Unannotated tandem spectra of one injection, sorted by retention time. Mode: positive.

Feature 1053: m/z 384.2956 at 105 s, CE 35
m/z | Abund
324.3250 | 100
95.0853 | 90
316.2149 | 61
67.9988 | 58
87.8784 | 55
120.0938 | 55
327.7409 | 54

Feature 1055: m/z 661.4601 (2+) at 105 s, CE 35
m/z | Abund
173.4590 | 100
147.3511 | 85
147.3611 | 66
147.3717 | 57
147.3416 | 56
454.1995 | 47
215.6488 | 43
548.5392 | 42
162.9988 | 41
169.5225 | 40
139.7561 | 38
236.4242 | 37
151.4972 | 37
129.4962 | 36

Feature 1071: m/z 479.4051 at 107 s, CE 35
m/z | Abund
89.0592 | 100
133.0850 | 90
87.0436 | 44
177.1119 | 43
474.1214 | 38
241.7417 | 37
314.1031 | 32

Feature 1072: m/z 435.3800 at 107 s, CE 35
m/z | Abund
89.0593 | 100
133.0858 | 41
159.8030 | 40
234.2892 | 38
292.9202 | 37
136.1210 | 36
291.8445 | 32

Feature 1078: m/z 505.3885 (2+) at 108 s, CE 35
m/z | Abund
133.0855 | 100
177.1115 | 56
362.2214 | 44
221.1376 | 29
199.1246 | 18
591.3558 | 16
547.3303 | 16
503.3043 | 15
635.3817 | 12
652.4084 | 11
608.3825 | 11
459.2783 | 10
496.8746 | 10
117.0905 | 9

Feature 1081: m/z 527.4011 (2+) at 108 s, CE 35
m/z | Abund
133.0853 | 100
177.1114 | 50
510.4071 | 28
384.2349 | 26
221.1376 | 26
199.1245 | 17
547.3306 | 14
591.3573 | 12
173.4614 | 11
518.8880 | 11
635.3819 | 11
696.4359 | 9
385.3676 | 9
503.3049 | 8

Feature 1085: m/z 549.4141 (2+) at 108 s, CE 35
m/z | Abund
133.0853 | 100
177.1114 | 52
221.1376 | 28
406.7496 | 22
541.4026 | 16
199.1245 | 14
134.0887 | 12
117.0904 | 11
905.6933 | 11
406.2481 | 9
199.6262 | 9
283.1742 | 9
243.1507 | 8
861.6674 | 8

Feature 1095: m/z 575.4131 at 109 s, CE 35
m/z | Abund
575.4115 | 100
498.3074 | 4
503.8123 | 4
91.0361 | 4
200.9683 | 4

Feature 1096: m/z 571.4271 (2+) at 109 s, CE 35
m/z | Abund
133.0853 | 100
177.1113 | 48
173.4634 | 35
221.1374 | 20
173.4541 | 12
117.0903 | 11
428.2615 | 10
436.7740 | 10
199.1243 | 9
134.0886 | 8
784.4874 | 8
428.7627 | 8
562.9146 | 8
723.4303 | 7

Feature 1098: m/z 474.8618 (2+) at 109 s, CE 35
m/z | Abund
133.0852 | 100
177.1113 | 44
340.2089 | 34
173.4611 | 31
147.3571 | 29
503.3055 | 26
147.3480 | 23
147.3668 | 19
748.0389 | 18
314.1258 | 17
699.0681 | 16
480.8130 | 16
518.4297 | 16
262.6941 | 15

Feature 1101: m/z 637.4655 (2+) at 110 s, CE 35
m/z | Abund
133.0853 | 100
173.4588 | 73
177.1114 | 46
221.1374 | 28
134.0885 | 20
117.0904 | 16
1082.7977 | 13
341.3413 | 12
994.7446 | 12
874.5463 | 12
629.9549 | 11
131.0696 | 10
222.1404 | 10
630.4537 | 10

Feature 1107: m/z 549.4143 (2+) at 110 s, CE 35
m/z | Abund
133.0853 | 100
177.1114 | 53
173.4613 | 44
134.0887 | 23
105.0693 | 21
407.2513 | 20
221.1376 | 19
178.1145 | 19
542.4063 | 18
407.7510 | 14
593.3632 | 13
221.6394 | 10
117.0904 | 10
222.1409 | 10

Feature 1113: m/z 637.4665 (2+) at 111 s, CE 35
m/z | Abund
133.0853 | 100
173.4591 | 69
177.1113 | 45
630.4576 | 22
134.0887 | 20
1083.8035 | 14
1039.7777 | 14
221.1376 | 14
117.0902 | 13
178.1144 | 13
221.6399 | 12
222.1407 | 11
831.5220 | 11
995.7452 | 11

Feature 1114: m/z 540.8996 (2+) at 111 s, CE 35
m/z | Abund
133.0853 | 100
177.1114 | 54
173.4573 | 44
199.1245 | 36
328.2035 | 31
221.1372 | 30
524.4224 | 26
406.2481 | 16
1036.7639 | 15
243.1499 | 14
155.0984 | 13
241.2154 | 13
134.0887 | 13
615.0122 | 12

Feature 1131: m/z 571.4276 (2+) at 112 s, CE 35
m/z | Abund
133.0853 | 100
173.4593 | 46
177.1114 | 42
221.1374 | 22
428.2605 | 11
117.0904 | 10
341.3405 | 9
562.9144 | 9
199.1247 | 9
124.0801 | 9
353.2169 | 8
740.4618 | 8
948.7152 | 7
397.2443 | 7

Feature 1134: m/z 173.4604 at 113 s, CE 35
m/z | Abund
173.4607 | 100
147.3569 | 97
147.3664 | 81
147.3461 | 69
147.3752 | 68
147.3860 | 59
155.4182 | 49
88.3720 | 46
55.8881 | 46
59.3241 | 46
74.1897 | 45
50.3583 | 44
63.3822 | 43
91.4318 | 43

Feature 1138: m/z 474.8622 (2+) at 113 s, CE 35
m/z | Abund
133.0852 | 100
459.2793 | 92
173.4607 | 67
177.1113 | 57
516.1303 | 22
828.7689 | 20
304.7394 | 20
228.9085 | 19
934.4115 | 19
221.1375 | 19
405.3342 | 18
370.9555 | 18
143.2264 | 18
355.2841 | 17

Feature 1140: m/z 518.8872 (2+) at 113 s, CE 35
m/z | Abund
133.0853 | 100
177.1114 | 54
503.3051 | 23
221.1376 | 16
117.0904 | 11
147.3509 | 10
173.4574 | 10
147.3610 | 10
327.2004 | 8
134.0891 | 8
199.1239 | 8
679.4044 | 8
164.1027 | 8
195.1220 | 8

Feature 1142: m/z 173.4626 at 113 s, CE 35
m/z | Abund
53.9439 | 100
137.1602 | 96
60.3994 | 94
82.3884 | 93
92.7991 | 91
52.1615 | 90
104.3159 | 89
91.4045 | 89
124.5715 | 88
87.9895 | 87
149.5471 | 86
95.2036 | 82
77.2147 | 79

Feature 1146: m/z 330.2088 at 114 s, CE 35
m/z | Abund
98.9837 | 100
231.1489 | 26
100.0333 | 26
61.9064 | 25

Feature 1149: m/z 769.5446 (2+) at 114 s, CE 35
m/z | Abund
133.0854 | 100
177.1115 | 51
769.5435 | 34
221.1376 | 32
761.5316 | 22
173.4613 | 18
341.3403 | 16
199.1246 | 15
385.3673 | 13
761.0313 | 12
229.6509 | 10
1168.8456 | 10
1301.9235 | 10
265.1639 | 9

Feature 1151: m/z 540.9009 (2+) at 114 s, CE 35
m/z | Abund
133.0852 | 100
173.4611 | 65
177.1114 | 39
221.1375 | 26
117.0906 | 15
199.1246 | 11
591.3577 | 11
547.3282 | 10
696.4406 | 9
229.6512 | 9
873.4569 | 8
503.8690 | 8
794.0504 | 8
265.1627 | 8

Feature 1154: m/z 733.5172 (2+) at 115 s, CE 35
m/z | Abund
133.0853 | 100
177.1114 | 48
173.4573 | 33
221.1376 | 30
733.5209 | 21
725.5043 | 20
313.3089 | 16
357.3359 | 11
199.1246 | 11
1229.8708 | 11
1141.8188 | 11
872.5358 | 10
960.5908 | 9
1228.8652 | 9

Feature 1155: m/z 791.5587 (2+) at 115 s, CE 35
m/z | Abund
133.0853 | 100
177.1114 | 53
173.4615 | 35
221.1376 | 22
784.0477 | 17
783.5458 | 14
134.0885 | 11
353.2162 | 11
341.3407 | 11
199.1248 | 9
1301.9270 | 8
1049.6489 | 8
265.1637 | 8
1257.8989 | 8

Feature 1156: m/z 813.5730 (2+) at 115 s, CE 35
m/z | Abund
177.1113 | 100
813.5699 | 86
221.1373 | 62
805.5579 | 46
173.4563 | 32
199.1242 | 30
341.3405 | 29
385.3668 | 25
309.1894 | 22
175.0957 | 19
805.0563 | 19
353.2159 | 19
1301.9277 | 18
1136.6964 | 18

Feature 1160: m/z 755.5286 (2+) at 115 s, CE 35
m/z | Abund
133.0853 | 100
177.1115 | 49
755.5276 | 37
221.1375 | 33
173.4558 | 28
173.4652 | 20
313.3087 | 17
747.5167 | 14
199.1242 | 11
353.2157 | 10
1185.8453 | 10
1048.6421 | 10
1140.8154 | 9
357.3364 | 9

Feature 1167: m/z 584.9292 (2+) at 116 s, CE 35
m/z | Abund
133.0852 | 100
177.1114 | 52
173.4640 | 42
173.4543 | 25
221.1376 | 21
199.1241 | 16
243.1503 | 14
353.2172 | 12
117.0904 | 12
723.4349 | 11
679.4083 | 10
450.2707 | 10
1125.8151 | 10
239.1489 | 10

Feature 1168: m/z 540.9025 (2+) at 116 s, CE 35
m/z | Abund
133.0852 | 100
173.4573 | 98
177.1113 | 32
221.1374 | 29
173.4663 | 23
242.2948 | 18
199.1250 | 17
892.5133 | 17
281.7250 | 16
642.2928 | 16
222.7388 | 15
345.1830 | 15
317.7411 | 15
335.4614 | 14

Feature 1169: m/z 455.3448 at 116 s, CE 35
m/z | Abund
89.0593 | 100
133.0854 | 85
177.1117 | 45
71.0852 | 44
104.0049 | 40
190.0240 | 33

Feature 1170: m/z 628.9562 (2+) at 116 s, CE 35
m/z | Abund
133.0852 | 100
1212.8721 | 41
177.1113 | 39
173.4572 | 27
221.1373 | 23
147.3555 | 21
147.3661 | 21
147.3750 | 19
415.2528 | 17
1112.5851 | 17
403.2709 | 17
369.3680 | 17
173.4652 | 16
943.0430 | 16

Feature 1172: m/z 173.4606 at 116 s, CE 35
m/z | Abund
173.4624 | 100
57.0696 | 14
87.3744 | 12
85.8532 | 12
95.5877 | 12
65.3202 | 11
63.9176 | 11
63.3566 | 11
62.0856 | 11
109.2454 | 11
78.8324 | 11
56.8692 | 11
92.2283 | 11
158.6186 | 10

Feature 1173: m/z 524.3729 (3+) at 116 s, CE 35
m/z | Abund
133.0853 | 100
177.1114 | 52
221.1375 | 31
173.4552 | 30
173.4648 | 27
199.1243 | 23
283.1740 | 12
313.3094 | 12
507.4249 | 11
357.3351 | 10
397.2446 | 8
591.3620 | 8
784.4875 | 8
777.5485 | 8

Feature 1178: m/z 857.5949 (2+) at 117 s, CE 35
m/z | Abund
173.4641 | 100
173.4546 | 62
177.1113 | 40
850.0808 | 26
702.2137 | 16
824.5116 | 16
600.8839 | 15
221.1380 | 14
290.0638 | 14
297.3131 | 13
427.5074 | 13
407.7680 | 13
635.0566 | 12
198.0168 | 11

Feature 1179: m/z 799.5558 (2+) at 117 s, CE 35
m/z | Abund
173.4580 | 100
133.0852 | 75
177.1115 | 36
799.5555 | 24
221.1373 | 16
791.5392 | 13
175.0959 | 10
353.2148 | 9
755.6346 | 9
716.4615 | 9
309.1896 | 9
211.5529 | 8
277.3900 | 8
709.4493 | 8

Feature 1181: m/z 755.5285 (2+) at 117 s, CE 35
m/z | Abund
173.4584 | 100
133.0853 | 53
757.0376 | 25
177.1110 | 20
221.1369 | 13
892.4072 | 13
803.8929 | 12
717.5396 | 12
289.6567 | 10
346.2640 | 10
209.7464 | 9
164.7762 | 9
173.8235 | 9
146.9413 | 8

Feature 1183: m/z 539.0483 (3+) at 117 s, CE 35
m/z | Abund
177.1114 | 100
221.1373 | 47
199.1244 | 35
679.4138 | 21
313.3085 | 20
243.1507 | 20
173.4579 | 19
147.3591 | 16
309.1898 | 13
229.6515 | 13
147.3489 | 13
876.6603 | 11
283.1740 | 11
353.2163 | 11

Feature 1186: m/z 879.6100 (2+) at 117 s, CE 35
m/z | Abund
173.4615 | 100
177.1113 | 51
173.4481 | 26
1089.8654 | 20
173.4791 | 20
221.1367 | 20
925.7197 | 19
1180.7134 | 18
1633.9014 | 18
763.8745 | 17
667.3881 | 17
616.9567 | 17
459.4338 | 16
258.1070 | 15

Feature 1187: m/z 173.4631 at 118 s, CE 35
m/z | Abund
66.0095 | 100
63.9734 | 99
117.9669 | 97

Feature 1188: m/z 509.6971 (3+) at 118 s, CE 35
m/z | Abund
173.4633 | 100
133.0853 | 50
173.4540 | 35
429.3144 | 23
705.4521 | 19
1248.9883 | 18
221.1368 | 17
163.8220 | 17
523.0356 | 17
338.5020 | 15
209.2200 | 15
555.8619 | 15
323.1360 | 14
208.5029 | 13

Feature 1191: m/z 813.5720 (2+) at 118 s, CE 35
m/z | Abund
177.1114 | 100
221.1374 | 47
805.5564 | 30
1389.9764 | 28
341.3394 | 25
199.1242 | 25
1257.8940 | 23
1137.6906 | 21
806.0569 | 20
1258.9076 | 19
1005.6214 | 17
1048.6448 | 17
1302.9315 | 17
1213.8770 | 17

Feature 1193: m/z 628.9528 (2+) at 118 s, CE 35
m/z | Abund
133.0852 | 100
177.1113 | 42
221.1373 | 25
173.4641 | 25
173.4545 | 17
1212.8680 | 13
283.1745 | 12
117.0905 | 12
341.3409 | 10
199.1244 | 9
784.4867 | 8
679.4113 | 8
353.2161 | 7
243.1504 | 7

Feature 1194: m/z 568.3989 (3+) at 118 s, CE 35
m/z | Abund
177.1113 | 100
221.1374 | 46
173.4561 | 45
199.1243 | 29
243.1504 | 22
173.4656 | 22
313.3090 | 18
251.6636 | 17
229.6507 | 16
265.1636 | 15
283.1742 | 15
635.3816 | 13
357.3345 | 12
711.4994 | 12

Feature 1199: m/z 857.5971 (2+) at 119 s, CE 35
m/z | Abund
173.4582 | 100
859.0978 | 25
177.1112 | 15
337.4765 | 9
719.2451 | 8
1501.0933 | 8
241.8060 | 8
822.0851 | 8
615.7797 | 7
379.0216 | 7
483.8126 | 7
269.9011 | 7
222.9813 | 7
194.9475 | 7

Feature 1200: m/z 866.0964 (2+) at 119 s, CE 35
m/z | Abund
866.0933 | 100
173.4579 | 100
177.1116 | 46
221.1376 | 24
857.5819 | 19
411.6659 | 15
957.8058 | 14
1273.9023 | 14
313.3080 | 14
309.1918 | 14
1172.6938 | 13
1409.1641 | 12
314.3102 | 12
233.0704 | 12

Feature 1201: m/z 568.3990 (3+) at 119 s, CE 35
m/z | Abund
177.1115 | 100
147.3541 | 60
173.4578 | 54
147.3457 | 53
147.3651 | 41
493.1679 | 36
221.1378 | 35
606.1000 | 34
147.5535 | 34
147.3730 | 33
914.1694 | 32
205.3361 | 31
212.4569 | 30
396.3565 | 29

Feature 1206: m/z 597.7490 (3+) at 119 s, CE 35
m/z | Abund
173.4622 | 100
177.1114 | 58
221.1372 | 40
199.1247 | 25
313.3085 | 24
283.1741 | 22
357.3349 | 22
309.1904 | 14
1009.7466 | 13
756.0304 | 13
937.0166 | 12
1524.2909 | 12
1419.5708 | 12
353.2161 | 11

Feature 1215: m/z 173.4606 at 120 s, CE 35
m/z | Abund
173.4595 | 100
100.0924 | 7
144.8067 | 7
97.5357 | 7
54.2160 | 6
73.5829 | 6
115.3500 | 6
68.1050 | 6
58.3459 | 6

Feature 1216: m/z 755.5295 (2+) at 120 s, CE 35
m/z | Abund
173.4563 | 100
133.0854 | 75
173.4658 | 39
177.1113 | 36
755.5262 | 24
747.5163 | 17
1272.1361 | 16
221.1373 | 15
591.4789 | 14
255.8445 | 14
1096.7854 | 14
665.2140 | 14
241.5504 | 13
962.7009 | 12

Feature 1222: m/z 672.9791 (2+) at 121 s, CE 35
m/z | Abund
173.4634 | 100
133.0853 | 78
177.1113 | 37
173.4541 | 34
872.5363 | 16
1020.1125 | 14
379.6786 | 14
341.3406 | 13
596.6947 | 13
610.3030 | 12
690.8043 | 12
724.0453 | 12
601.4673 | 12
845.6052 | 12

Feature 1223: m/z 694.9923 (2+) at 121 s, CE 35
m/z | Abund
133.0852 | 100
177.1114 | 45
173.4639 | 39
221.1374 | 28
173.4544 | 22
341.3402 | 17
385.3680 | 14
1344.9435 | 14
353.2162 | 13
1212.8656 | 11
199.1242 | 10
283.1726 | 8
131.0699 | 8
960.6089 | 8

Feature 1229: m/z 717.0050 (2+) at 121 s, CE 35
m/z | Abund
133.0852 | 100
173.4627 | 73
177.1114 | 60
221.1375 | 28
1388.9617 | 17
199.1248 | 12
341.3401 | 12
1256.9044 | 11
1129.6599 | 10
640.9154 | 10
173.4484 | 10
175.0380 | 9
1168.8516 | 9
335.2546 | 9

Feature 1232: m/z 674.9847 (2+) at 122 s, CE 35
m/z | Abund
133.0852 | 100
177.1113 | 51
147.3613 | 31
147.3515 | 27
147.3721 | 27
173.4635 | 25
666.4789 | 24
813.8479 | 22
221.1374 | 22
934.4449 | 22
872.4191 | 21
193.1067 | 20
147.3414 | 20
322.9512 | 19

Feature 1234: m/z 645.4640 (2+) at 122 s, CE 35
m/z | Abund
173.4620 | 100
133.0852 | 89
177.1115 | 42
833.4713 | 33
789.4440 | 29
877.4950 | 25
965.5449 | 24
647.9417 | 24
1057.7231 | 24
745.4153 | 24
1145.7672 | 22
221.1375 | 20
134.0887 | 19
921.5164 | 18

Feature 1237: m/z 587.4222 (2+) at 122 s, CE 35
m/z | Abund
173.4575 | 100
133.0852 | 63
221.1380 | 29
177.1110 | 27
893.6622 | 18
117.0906 | 15
579.4103 | 14
887.2795 | 13
1133.2017 | 13
862.1892 | 12
954.8234 | 11
309.1922 | 11
722.0643 | 11
1065.3790 | 10

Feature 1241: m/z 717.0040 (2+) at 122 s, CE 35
m/z | Abund
133.0852 | 100
177.1114 | 57
221.1377 | 29
173.4558 | 20
283.1734 | 13
341.3402 | 13
1388.9689 | 13
131.0694 | 11
1213.8751 | 10
353.2168 | 10
960.5968 | 10
1389.9799 | 10
1369.6437 | 9
134.0884 | 9

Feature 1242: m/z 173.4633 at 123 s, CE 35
m/z | Abund
173.4661 | 100
87.3591 | 39
93.7040 | 38
144.6134 | 38
82.3877 | 36
83.3195 | 35
168.9794 | 35
75.3487 | 35
61.3329 | 34
64.5193 | 33
61.6539 | 32
83.4536 | 31

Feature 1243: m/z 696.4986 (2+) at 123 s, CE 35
m/z | Abund
173.4578 | 100
133.0853 | 98
177.1114 | 46
221.1376 | 22
173.4671 | 22
828.5066 | 15
858.3525 | 14
436.8873 | 13
397.4673 | 13
525.7678 | 13
175.0954 | 11
222.0300 | 11
935.2681 | 11
938.9963 | 11

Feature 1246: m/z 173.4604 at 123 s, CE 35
m/z | Abund
173.4590 | 100
76.3116 | 8
105.9869 | 8
64.4210 | 7
77.4949 | 7
83.6628 | 7
68.6599 | 7
89.8014 | 7
133.1271 | 7
170.7412 | 6
133.3879 | 6
107.3627 | 6
117.7774 | 6

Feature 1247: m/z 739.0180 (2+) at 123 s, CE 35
m/z | Abund
133.0852 | 100
173.4639 | 71
177.1113 | 38
173.4543 | 35
221.1374 | 22
243.1506 | 17
1300.9167 | 12
341.3416 | 11
1160.9910 | 10
199.1241 | 10
385.3675 | 10
297.3139 | 10
131.0697 | 10
147.6092 | 9

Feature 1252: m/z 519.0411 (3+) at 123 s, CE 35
m/z | Abund
133.0852 | 100
177.1113 | 50
221.1373 | 30
173.4570 | 24
199.1245 | 16
243.1506 | 10
265.1636 | 10
341.3409 | 10
283.1740 | 9
353.2160 | 9
591.3602 | 8
327.2004 | 7
547.3316 | 7
608.3849 | 7

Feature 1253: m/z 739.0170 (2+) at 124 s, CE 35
m/z | Abund
133.0852 | 100
173.4566 | 99
221.1371 | 42
177.1113 | 33
1435.0038 | 30
740.5297 | 29
283.2621 | 19
173.4710 | 19
353.2173 | 18
1004.6105 | 17
723.4348 | 16
612.8760 | 16
1433.9911 | 16
309.1887 | 16

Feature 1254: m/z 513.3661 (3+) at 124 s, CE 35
m/z | Abund
173.4595 | 100
133.0853 | 100
177.1114 | 49
904.5422 | 28
221.1375 | 24
199.1243 | 13
652.4098 | 11
165.0905 | 11
591.3552 | 10
635.3832 | 9
785.9933 | 9
452.2418 | 9
265.1643 | 8
591.1230 | 8

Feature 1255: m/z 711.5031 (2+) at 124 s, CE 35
m/z | Abund
133.0853 | 100
173.4567 | 47
177.1115 | 42
713.5081 | 41
713.9848 | 25
714.5342 | 22
134.0887 | 21
921.5185 | 21
1009.5734 | 18
1145.7711 | 18
877.4924 | 17
1101.7394 | 17
965.5481 | 16
704.9939 | 15

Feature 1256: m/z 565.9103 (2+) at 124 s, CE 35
m/z | Abund
282.2784 | 100
173.4623 | 91
133.0854 | 86
310.3095 | 85
147.3542 | 77
147.3651 | 71
147.3446 | 56
548.3355 | 54
737.1385 | 43
436.9171 | 43
402.5389 | 42
248.6310 | 41
147.3746 | 41
320.1404 | 38

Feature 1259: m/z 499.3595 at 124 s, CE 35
m/z | Abund
89.0593 | 100
133.0852 | 60
129.0344 | 46
178.1852 | 44
105.0694 | 43
154.8239 | 41
109.9489 | 41
70.9452 | 41
114.0289 | 40
479.1045 | 38

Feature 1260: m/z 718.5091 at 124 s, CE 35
m/z | Abund
89.0599 | 100
133.0864 | 73
87.0441 | 24
177.1124 | 19
243.1527 | 12
611.3238 | 12
99.9162 | 11
192.8047 | 11
244.7972 | 11

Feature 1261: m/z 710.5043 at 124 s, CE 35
m/z | Abund
89.0599 | 100
133.0863 | 65
87.0441 | 34
301.9159 | 20
91.0509 | 19
589.8706 | 19
433.0711 | 19
111.9048 | 19
475.2718 | 19
402.1073 | 16

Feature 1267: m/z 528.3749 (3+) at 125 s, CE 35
m/z | Abund
133.0853 | 100
177.1114 | 58
173.4632 | 50
221.1374 | 30
173.4540 | 16
199.1244 | 14
243.1509 | 11
341.3398 | 10
283.1749 | 10
199.6261 | 7
177.1036 | 7
353.2163 | 7
327.2001 | 7
916.5677 | 7

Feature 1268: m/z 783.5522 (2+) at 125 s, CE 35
m/z | Abund
133.0853 | 100
177.1113 | 45
1521.0504 | 43
783.5582 | 41
1522.0411 | 20
173.4614 | 19
147.3562 | 18
175.0953 | 17
147.3666 | 16
147.3469 | 15
466.3060 | 14
221.1373 | 14
337.8519 | 14
301.3534 | 13

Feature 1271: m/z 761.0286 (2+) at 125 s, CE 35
m/z | Abund
173.4570 | 100
133.0853 | 73
177.1114 | 27
173.4664 | 25
221.1369 | 14
1477.0277 | 13
199.1252 | 13
648.2438 | 11
277.8534 | 10
232.3933 | 10
283.1755 | 9
556.3826 | 9
304.0487 | 9
314.2077 | 9

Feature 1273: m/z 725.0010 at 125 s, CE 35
m/z | Abund
89.0599 | 100
133.0863 | 61
87.0443 | 25
177.1128 | 25
85.1014 | 13
221.1391 | 12
357.7017 | 8
230.7510 | 8
595.8569 | 8
108.0134 | 8
602.8152 | 8
418.8910 | 7
328.1702 | 7
356.3324 | 7

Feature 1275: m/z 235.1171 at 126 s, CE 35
m/z | Abund
89.0593 | 100
103.0385 | 92
86.0960 | 88
87.0437 | 84
57.0696 | 83
65.9326 | 75
184.1424 | 61
133.0853 | 56
59.0489 | 55
120.0436 | 51
62.9585 | 45

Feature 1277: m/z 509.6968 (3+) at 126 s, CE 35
m/z | Abund
133.0852 | 100
177.1113 | 51
173.4615 | 33
221.1374 | 24
199.1245 | 16
283.1739 | 14
134.0887 | 12
313.3090 | 10
221.6388 | 8
353.2162 | 8
327.1995 | 7
243.1507 | 7
131.0695 | 7
178.1145 | 7

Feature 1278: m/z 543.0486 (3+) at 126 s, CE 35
m/z | Abund
177.1112 | 100
173.4617 | 88
221.1373 | 77
199.1243 | 23
309.1888 | 20
229.6508 | 20
265.1636 | 20
283.1737 | 17
199.6266 | 14
816.6348 | 14
725.9410 | 12
883.7214 | 12
1099.6796 | 12
1008.1732 | 12

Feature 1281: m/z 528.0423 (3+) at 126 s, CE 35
m/z | Abund
133.0852 | 100
177.1113 | 59
147.3596 | 32
221.1377 | 30
173.4623 | 28
147.3687 | 27
147.3493 | 25
147.3407 | 23
322.3113 | 23
424.3873 | 22
147.3771 | 21
1362.6646 | 20
474.1506 | 19
330.9272 | 19

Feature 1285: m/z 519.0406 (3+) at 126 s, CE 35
m/z | Abund
133.0852 | 100
177.1113 | 64
221.1374 | 37
173.4594 | 29
199.1245 | 26
243.1503 | 17
265.1632 | 17
503.3055 | 15
740.4600 | 12
484.8591 | 12
1021.2539 | 11
303.4288 | 11
146.0929 | 10
679.4089 | 10

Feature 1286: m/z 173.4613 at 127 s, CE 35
m/z | Abund
173.4616 | 100
69.0332 | 12
95.9070 | 11
88.1441 | 10
166.5114 | 10
98.9667 | 10
103.5140 | 10
89.2630 | 10
57.7641 | 9
53.2858 | 9
99.3947 | 9
51.1987 | 9

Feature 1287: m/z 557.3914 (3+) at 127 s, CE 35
m/z | Abund
173.4620 | 100
177.1114 | 59
221.1374 | 16
243.1500 | 15
199.1246 | 13
548.8984 | 12
269.1512 | 12
283.1748 | 11
175.0958 | 11
309.1905 | 10
371.9364 | 9
385.3675 | 9
583.9299 | 9
745.7433 | 9

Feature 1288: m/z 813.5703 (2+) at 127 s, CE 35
m/z | Abund
815.5745 | 100
816.0587 | 90
177.1113 | 61
816.6368 | 34
1141.6509 | 32
1009.5712 | 26
221.1375 | 21
807.5617 | 20
1229.7004 | 19
173.4571 | 19
799.6102 | 19
1349.9020 | 18
816.5548 | 17
1481.9828 | 17

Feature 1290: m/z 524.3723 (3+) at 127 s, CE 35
m/z | Abund
133.0853 | 100
177.1114 | 47
173.4592 | 27
221.1374 | 26
134.0887 | 16
199.1246 | 15
283.1738 | 13
221.6394 | 11
199.6262 | 10
178.1147 | 10
222.1407 | 10
636.3868 | 7
309.1899 | 7
548.3348 | 6

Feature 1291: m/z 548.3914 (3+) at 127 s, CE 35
m/z | Abund
177.1115 | 100
173.4572 | 50
221.1373 | 48
178.1145 | 26
221.6391 | 23
199.6264 | 20
222.1406 | 20
283.1737 | 18
199.1247 | 18
265.1630 | 17
342.3439 | 16
341.3405 | 15
636.3869 | 15
175.0956 | 15

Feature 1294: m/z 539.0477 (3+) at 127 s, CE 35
m/z | Abund
177.1115 | 100
221.1376 | 57
199.1247 | 31
134.0887 | 29
178.1148 | 19
313.3094 | 18
221.6395 | 16
155.0984 | 16
327.2007 | 16
265.1638 | 16
283.1747 | 15
243.6525 | 15
357.3359 | 14
243.1510 | 14

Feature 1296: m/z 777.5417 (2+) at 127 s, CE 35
m/z | Abund
173.4567 | 100
133.0853 | 62
173.4660 | 31
177.1114 | 22
1001.6612 | 15
241.9808 | 15
357.3344 | 15
939.3335 | 14
253.4113 | 14
552.4908 | 13
221.1364 | 13
194.8862 | 13
221.3542 | 13
323.6229 | 12

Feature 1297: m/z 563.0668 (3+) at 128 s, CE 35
m/z | Abund
173.4644 | 100
173.4553 | 98
177.1115 | 44
773.9045 | 18
853.8999 | 17
329.3571 | 16
257.1790 | 15
339.4618 | 15
331.7160 | 14
300.8611 | 14
372.0189 | 14
249.0860 | 13
142.4470 | 13
335.9896 | 13

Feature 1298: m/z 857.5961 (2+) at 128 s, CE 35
m/z | Abund
173.4610 | 100
177.1114 | 16
1181.7476 | 10
1469.8105 | 10
702.4731 | 9
1353.4093 | 8
1420.2184 | 8
929.2233 | 8
183.9341 | 7
510.7226 | 7
357.3138 | 7
230.1618 | 7
211.8658 | 7
294.1981 | 7

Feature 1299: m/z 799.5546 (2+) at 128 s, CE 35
m/z | Abund
133.0854 | 100
801.0577 | 56
177.1115 | 51
221.1376 | 21
173.4596 | 19
792.0439 | 18
134.0887 | 17
792.5450 | 13
178.1149 | 13
313.3092 | 12
314.3126 | 10
175.0959 | 10
357.3353 | 9
1274.8954 | 9

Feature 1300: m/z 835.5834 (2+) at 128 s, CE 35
m/z | Abund
837.0877 | 100
177.1115 | 67
221.1378 | 31
828.0729 | 24
828.5751 | 24
341.3409 | 19
837.5881 | 14
199.1247 | 14
178.1150 | 12
342.3444 | 12
1390.9749 | 11
385.3675 | 11
1302.9302 | 11
1346.9547 | 10

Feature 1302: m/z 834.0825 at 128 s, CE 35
m/z | Abund
89.0592 | 100
133.0851 | 75
560.8991 | 52
134.1562 | 46
196.8915 | 44
196.2501 | 42
137.8946 | 39
129.0437 | 37
133.0110 | 34
122.0923 | 32
109.1006 | 30

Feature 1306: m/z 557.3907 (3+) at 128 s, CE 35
m/z | Abund
177.1114 | 100
221.1373 | 63
199.1242 | 30
147.3552 | 23
265.1633 | 23
175.0959 | 22
283.1740 | 21
173.4579 | 20
740.4612 | 18
221.6395 | 16
147.3649 | 15
146.0929 | 14
635.3857 | 14
861.6800 | 14

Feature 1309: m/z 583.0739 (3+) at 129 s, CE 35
m/z | Abund
177.1113 | 100
221.1375 | 50
173.4620 | 42
199.1244 | 33
221.6388 | 24
178.1147 | 21
265.1637 | 19
199.6262 | 18
243.6522 | 15
243.1502 | 15
313.3088 | 14
371.2274 | 14
283.1739 | 14
222.1403 | 13

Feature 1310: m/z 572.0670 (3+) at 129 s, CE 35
m/z | Abund
173.4605 | 100
177.1113 | 66
221.1367 | 24
563.4120 | 14
199.1244 | 14
385.3689 | 13
243.1500 | 12
155.0983 | 12
283.1743 | 12
1321.0272 | 11
591.3591 | 11
221.6396 | 11
227.9606 | 10
391.6162 | 10

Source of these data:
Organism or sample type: Homo sapiens
Mass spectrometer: Obitrap ID-X Tribrid
Method: HILIC, positive ESI, metabolomics
Clinical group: deceased body donor
Time: 834 days post-mortem
Material: tibial bone
Decomposition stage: Skeletonised
Title: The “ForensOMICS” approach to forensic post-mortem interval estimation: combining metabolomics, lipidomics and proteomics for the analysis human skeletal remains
